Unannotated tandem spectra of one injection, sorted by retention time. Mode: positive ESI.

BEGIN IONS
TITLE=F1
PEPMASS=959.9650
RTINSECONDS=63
385.3915 9
406.3922 18
433.4708 11
451.4817 9
460.4832 14
489.4919 9
922.0050 11
941.4807 15
950.5104 9
957.9885 100
END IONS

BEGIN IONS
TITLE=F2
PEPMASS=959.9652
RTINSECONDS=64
210.9785 7
416.4858 9
442.4873 10
480.5647 8
566.6802 8
574.6317 6
648.9278 7
748.7233 8
816.6835 9
957.9847 100
END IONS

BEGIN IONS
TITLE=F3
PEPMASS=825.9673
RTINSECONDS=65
242.9369 5
416.9554 4
584.8747 4
616.7781 4
638.3617 5
689.9879 4
693.9556 4
822.0260 9
823.0043 6
825.9658 100
END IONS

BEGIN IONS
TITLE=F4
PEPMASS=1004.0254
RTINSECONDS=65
409.0555 10
547.5193 9
587.9363 9
595.8113 7
597.8149 9
866.0756 9
922.0093 19
944.0010 100
944.3981 10
944.9946 35
END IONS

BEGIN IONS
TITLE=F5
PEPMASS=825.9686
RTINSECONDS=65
276.9615 2
513.0796 3
556.9592 2
581.9331 3
644.8903 2
692.6849 2
693.9390 4
693.9785 3
822.0216 4
825.9672 100
END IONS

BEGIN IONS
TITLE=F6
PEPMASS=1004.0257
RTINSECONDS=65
380.9613 12
451.5485 20
480.9727 14
482.9713 10
693.9316 16
791.7916 13
842.7485 11
881.9720 11
944.0009 100
944.9764 27
END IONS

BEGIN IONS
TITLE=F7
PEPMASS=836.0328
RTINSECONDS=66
205.0688 12
281.0513 8
286.9356 14
363.9422 9
403.0197 8
446.7682 8
808.0023 100
809.0020 35
812.6091 9
836.0317 40
END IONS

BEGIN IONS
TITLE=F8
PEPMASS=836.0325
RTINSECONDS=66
412.8981 12
473.7345 14
550.9603 11
640.5815 14
675.9786 19
716.7395 12
787.9368 12
808.0101 86
808.9957 31
836.0263 100
END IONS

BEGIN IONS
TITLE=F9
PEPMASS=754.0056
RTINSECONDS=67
267.1208 6
470.9303 7
561.8653 7
579.9446 8
584.9619 6
685.8327 6
711.9542 100
712.4030 7
712.9767 11
713.9543 27
END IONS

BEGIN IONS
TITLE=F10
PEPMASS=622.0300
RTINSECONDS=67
348.8605 7
372.8268 10
374.0386 11
410.1377 7
413.9832 11
455.9844 10
462.8430 8
540.0048 26
558.0250 15
622.0298 100
END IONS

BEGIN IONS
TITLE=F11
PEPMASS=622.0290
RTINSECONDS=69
342.2522 11
398.4554 8
414.9799 6
429.9481 9
455.9888 6
460.8165 6
475.9839 6
540.0115 12
558.0255 6
622.0283 100
END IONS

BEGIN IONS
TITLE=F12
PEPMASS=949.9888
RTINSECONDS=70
425.4602 19
480.4459 23
489.4841 17
683.5694 20
755.6841 17
881.9800 17
902.0861 20
922.0109 100
940.9911 44
945.9965 39
END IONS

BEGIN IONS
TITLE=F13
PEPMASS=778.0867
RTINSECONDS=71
263.9042 10
340.9773 10
559.9126 15
598.7628 12
655.1220 11
669.1397 9
693.9957 100
694.1852 11
695.0070 25
736.0715 9
END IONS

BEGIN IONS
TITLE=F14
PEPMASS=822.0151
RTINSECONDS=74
256.9884 9
413.0447 11
453.8365 9
496.9777 10
573.3010 14
577.9777 9
582.7071 9
591.9408 9
672.7486 9
822.0209 100
END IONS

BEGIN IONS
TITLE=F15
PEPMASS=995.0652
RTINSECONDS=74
540.5177 12
558.9244 10
574.0309 14
661.8553 9
680.8329 10
727.7869 8
812.6776 9
922.0154 100
923.0076 28
923.9993 10
END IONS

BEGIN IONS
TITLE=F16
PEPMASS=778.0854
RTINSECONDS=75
285.1010 17
355.0468 11
386.0393 12
430.0971 9
478.9665 9
490.6511 14
500.0350 13
654.7607 11
694.0007 100
694.9932 32
END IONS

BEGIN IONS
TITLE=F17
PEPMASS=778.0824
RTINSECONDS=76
286.9905 11
476.9250 7
486.7780 7
507.4031 9
534.5279 8
541.9769 9
561.9700 13
672.1749 8
693.9922 100
694.9941 13
END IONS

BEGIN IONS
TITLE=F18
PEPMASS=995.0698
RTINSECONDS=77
440.0245 8
536.5701 11
540.0137 8
558.8333 11
598.7435 9
754.6049 8
766.8302 10
922.0118 100
923.0107 34
949.6766 11
END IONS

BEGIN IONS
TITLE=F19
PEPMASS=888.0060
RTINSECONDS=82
287.0383 15
348.9637 17
546.7649 12
608.8771 18
632.8597 18
635.3620 20
644.7169 15
697.0891 17
843.9821 100
867.2867 16
END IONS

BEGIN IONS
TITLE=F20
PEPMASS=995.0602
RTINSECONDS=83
313.1655 7
431.9642 7
533.5107 8
689.7958 8
737.9964 14
814.8135 10
922.0090 100
922.1227 7
923.0078 29
923.0790 16
END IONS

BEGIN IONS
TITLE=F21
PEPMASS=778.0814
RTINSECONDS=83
287.1132 10
374.8801 11
479.4932 11
549.9722 11
586.8224 9
606.7931 8
646.1713 10
693.9916 100
694.9941 10
739.1116 8
END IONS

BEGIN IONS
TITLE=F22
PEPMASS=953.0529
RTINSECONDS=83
430.0687 16
442.4898 12
480.4782 17
499.0057 18
762.7170 11
798.9589 12
902.0032 18
922.0102 100
922.9973 12
941.5686 17
END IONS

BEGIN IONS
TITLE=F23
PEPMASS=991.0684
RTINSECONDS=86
269.1345 17
645.7811 12
649.8788 22
702.4728 21
734.5797 13
793.7041 15
822.8611 13
922.0031 100
923.0148 24
923.1347 15
END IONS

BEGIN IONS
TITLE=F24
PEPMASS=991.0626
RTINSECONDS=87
431.3331 9
524.9452 19
597.8664 11
672.9393 12
740.2953 15
822.8161 16
883.8969 10
902.6916 10
922.0093 100
923.0048 29
END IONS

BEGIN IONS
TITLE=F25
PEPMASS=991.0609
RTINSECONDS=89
362.2435 7
433.4804 6
448.0013 8
452.9427 6
531.5007 13
533.5039 11
548.9323 7
586.8224 6
586.9508 8
922.0044 100
END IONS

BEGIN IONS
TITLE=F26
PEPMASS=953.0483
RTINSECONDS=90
377.9774 11
486.9089 16
650.7401 9
680.8625 7
787.9556 7
819.6786 9
902.0127 13
922.0172 100
923.0190 16
943.1838 7
END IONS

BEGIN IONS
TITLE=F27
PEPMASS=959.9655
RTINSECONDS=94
402.9977 9
496.7478 11
541.3011 10
630.2797 10
668.9700 9
693.8669 8
922.0052 8
957.9914 100
958.0845 13
958.2672 8
END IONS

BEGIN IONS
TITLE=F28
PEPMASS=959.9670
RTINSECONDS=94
359.2050 9
372.9066 7
402.9237 8
424.0898 10
424.4720 11
499.4848 10
771.8783 12
875.4768 10
903.0242 8
957.9847 100
END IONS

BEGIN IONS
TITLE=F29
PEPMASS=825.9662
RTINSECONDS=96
359.9469 2
486.8756 3
506.7381 2
654.1778 2
693.9345 2
694.0415 2
722.9315 2
822.0087 6
823.0084 4
825.9688 100
END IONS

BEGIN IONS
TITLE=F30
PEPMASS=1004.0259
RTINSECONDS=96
267.1840 13
663.1827 13
671.8740 11
759.7543 11
804.7160 13
813.3136 11
873.0631 12
941.4918 11
943.9901 100
944.9864 41
END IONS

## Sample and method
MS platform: maXis
Study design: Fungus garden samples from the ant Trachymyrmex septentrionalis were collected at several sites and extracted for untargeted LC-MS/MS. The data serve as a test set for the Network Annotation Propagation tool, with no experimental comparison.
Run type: blank
Method: C18 reversed phase, ESI, maXis Q-TOF
Title: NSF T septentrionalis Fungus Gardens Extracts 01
